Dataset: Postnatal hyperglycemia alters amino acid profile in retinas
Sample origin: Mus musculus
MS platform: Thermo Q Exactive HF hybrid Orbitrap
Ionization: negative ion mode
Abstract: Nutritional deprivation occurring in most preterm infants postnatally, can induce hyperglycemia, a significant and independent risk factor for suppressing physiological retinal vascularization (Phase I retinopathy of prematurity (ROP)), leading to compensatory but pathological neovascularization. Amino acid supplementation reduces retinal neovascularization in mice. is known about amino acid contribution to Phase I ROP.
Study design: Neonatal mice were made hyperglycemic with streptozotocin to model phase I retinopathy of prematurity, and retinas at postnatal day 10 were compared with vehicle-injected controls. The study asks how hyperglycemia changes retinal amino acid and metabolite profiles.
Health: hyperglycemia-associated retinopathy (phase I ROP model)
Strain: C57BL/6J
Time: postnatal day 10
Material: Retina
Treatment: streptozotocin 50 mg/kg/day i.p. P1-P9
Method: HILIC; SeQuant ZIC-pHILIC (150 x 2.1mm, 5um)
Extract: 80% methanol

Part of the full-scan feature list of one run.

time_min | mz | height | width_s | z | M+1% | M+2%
4.71 | 147.0664 | 1.4e5 | 73 | 1 | 9 | -
4.71 | 146.0712 | 7.3e4 | 109 | - | - | -
4.73 | 151.0501 | 1.0e5 | 22 | - | - | -
4.73 | 204.0882 | 5.3e4 | 123 | 1 | 12 | -
4.73 | 203.0487 | 2.8e4 | 34 | - | - | -
4.73 | 221.0924 | 1.7e4 | 31 | - | - | -
4.73 | 152.0817 | 1.6e4 | 44 | - | - | -
4.73 | 95.0603 | 1.6e4 | 35 | - | - | -
4.75 | 161.0822 | 5.8e4 | 59 | - | - | -
4.75 | 185.0824 | 3.5e4 | 23 | - | - | -
4.75 | 176.0819 | 2.6e4 | 118 | - | - | -
4.75 | 178.0723 | 2.2e4 | 37 | - | - | -
4.75 | 143.0352 | 1.8e4 | 26 | - | - | -
4.75 | 119.0350 | 1.8e4 | 12 | - | - | -
4.77 | 146.0269 | 7.4e4 | 30 | - | - | -
4.77 | 84.0191 | 5.9e4 | 62 | - | - | -
4.77 | 191.0929 | 5.0e4 | 114 | - | - | -
4.77 | 176.0376 | 4.5e4 | 33 | - | - | -
4.77 | 107.0548 | 2.2e4 | 13 | - | - | -
4.80 | 100.0392 | 2.4e4 | 160 | - | - | -
4.80 | 150.0341 | 2.0e4 | 29 | - | - | -
4.80 | 124.9902 | 1.7e4 | 16 | - | - | -
4.82 | 248.0784 | 2.3e4 | 22 | - | - | -
4.86 | 162.0662 | 1.3e5 | 105 | 1 | 8 | -
4.86 | 97.0395 | 1.3e5 | 40 | - | - | -
4.86 | 68.0130 | 1.2e5 | 8 | - | - | -
4.86 | 90.0086 | 1.1e5 | 26 | - | - | -
4.86 | 189.0772 | 1.1e5 | 107 | 1 | 9 | -
4.86 | 172.0618 | 1.1e5 | 109 | - | - | -
4.86 | 82.0286 | 9.6e4 | 73 | - | - | -
4.86 | 160.0617 | 8.3e4 | 38 | - | - | -
4.86 | 113.0344 | 7.8e4 | 22 | - | - | -
4.86 | 216.0883 | 7.7e4 | 108 | - | - | -
4.86 | 116.0242 | 7.1e4 | 29 | - | - | -
4.86 | 161.0458 | 6.8e4 | 58 | - | - | -
4.86 | 135.0664 | 6.5e4 | 97 | - | - | -
4.86 | 184.0619 | 6.4e4 | 46 | - | - | -
4.86 | 158.0461 | 6.2e4 | 46 | - | - | -
4.86 | 187.0616 | 5.9e4 | 65 | - | - | -
4.86 | 160.0505 | 5.8e4 | 36 | - | - | -
4.86 | 174.0775 | 5.7e4 | 99 | - | - | -
4.86 | 164.0818 | 5.6e4 | 88 | - | - | -
4.86 | 104.0243 | 5.5e4 | 5 | - | - | -
4.86 | 117.0194 | 5.4e4 | 30 | - | - | -
4.86 | 201.0774 | 5.3e4 | 30 | - | - | -
4.86 | 151.0614 | 5.2e4 | 44 | - | - | -
4.86 | 93.0082 | 5.0e4 | 5 | - | - | -
4.86 | 135.0300 | 4.4e4 | 23 | - | - | -
4.86 | 211.0730 | 4.3e4 | 59 | - | - | -
4.86 | 137.0457 | 4.0e4 | 38 | - | - | -
4.86 | 173.0459 | 3.9e4 | 107 | - | - | -
4.86 | 152.0454 | 3.9e4 | 71 | - | - | -
4.86 | 183.0667 | 3.9e4 | 40 | - | - | -
4.86 | 135.0552 | 3.7e4 | 119 | - | - | -
4.86 | 230.1040 | 3.6e4 | 59 | - | - | -
4.86 | 98.0348 | 3.4e4 | 78 | - | - | -
4.86 | 174.0662 | 3.4e4 | 104 | - | - | -
4.86 | 193.0722 | 3.3e4 | 51 | - | - | -
4.86 | 188.0933 | 3.2e4 | 57 | - | - | -
4.86 | 255.0995 | 3.2e4 | 41 | - | - | -
4.86 | 187.0727 | 3.1e4 | 79 | - | - | -
4.86 | 196.0620 | 3.0e4 | 81 | - | - | -
4.86 | 80.0242 | 3.0e4 | 32 | - | - | -
4.86 | 201.0885 | 2.9e4 | 105 | - | - | -
4.86 | 169.0510 | 2.7e4 | 30 | - | - | -
4.86 | 200.0569 | 2.7e4 | 104 | - | - | -
4.86 | 146.0460 | 2.6e4 | 29 | - | - | -
4.86 | 179.0565 | 2.6e4 | 11 | - | - | -
4.86 | 119.0351 | 2.5e4 | 27 | - | - | -
4.86 | 120.0191 | 2.5e4 | 58 | - | - | -
4.86 | 94.0399 | 2.5e4 | 36 | - | - | -
4.86 | 154.0610 | 2.5e4 | 47 | - | - | -
4.86 | 164.0454 | 2.5e4 | 55 | - | - | -
4.86 | 155.0352 | 2.4e4 | 5 | - | - | -
4.86 | 217.0835 | 2.3e4 | 53 | - | - | -
4.86 | 139.0501 | 2.2e4 | 79 | - | - | -
4.86 | 257.1151 | 2.2e4 | 66 | - | - | -
4.86 | 138.0297 | 2.2e4 | 52 | - | - | -
4.86 | 180.0768 | 2.1e4 | 107 | - | - | -
4.86 | 142.0399 | 2.1e4 | 76 | - | - | -
4.86 | 232.0833 | 2.1e4 | 25 | - | - | -
4.86 | 178.0611 | 2.1e4 | 47 | - | - | -
4.86 | 143.0352 | 2.0e4 | 8 | - | - | -
4.86 | 231.0992 | 2.0e4 | 88 | - | - | -
4.86 | 199.0614 | 2.0e4 | 15 | - | - | -
4.86 | 67.0289 | 1.9e4 | 14 | - | - | -
4.86 | 89.0133 | 1.9e4 | 32 | - | - | -
4.86 | 79.0290 | 1.9e4 | 14 | - | - | -
4.86 | 220.0833 | 1.8e4 | 33 | - | - | -
4.86 | 224.0935 | 1.8e4 | 22 | - | - | -
4.86 | 240.0884 | 1.8e4 | 31 | - | - | -
4.86 | 181.0721 | 1.8e4 | 34 | - | - | -
4.86 | 168.0768 | 1.7e4 | 61 | - | - | -
4.86 | 240.0997 | 1.7e4 | 38 | - | - | -
4.86 | 215.1042 | 1.7e4 | 46 | - | - | -
4.86 | 153.0770 | 1.6e4 | 5 | - | - | -
4.86 | 126.0660 | 1.6e4 | 40 | - | - | -
4.86 | 84.0443 | 1.6e4 | 97 | - | - | -
4.89 | 237.0910 | 1.6e4 | 28 | - | - | -
4.93 | 106.0201 | 4.6e4 | 7 | - | - | -
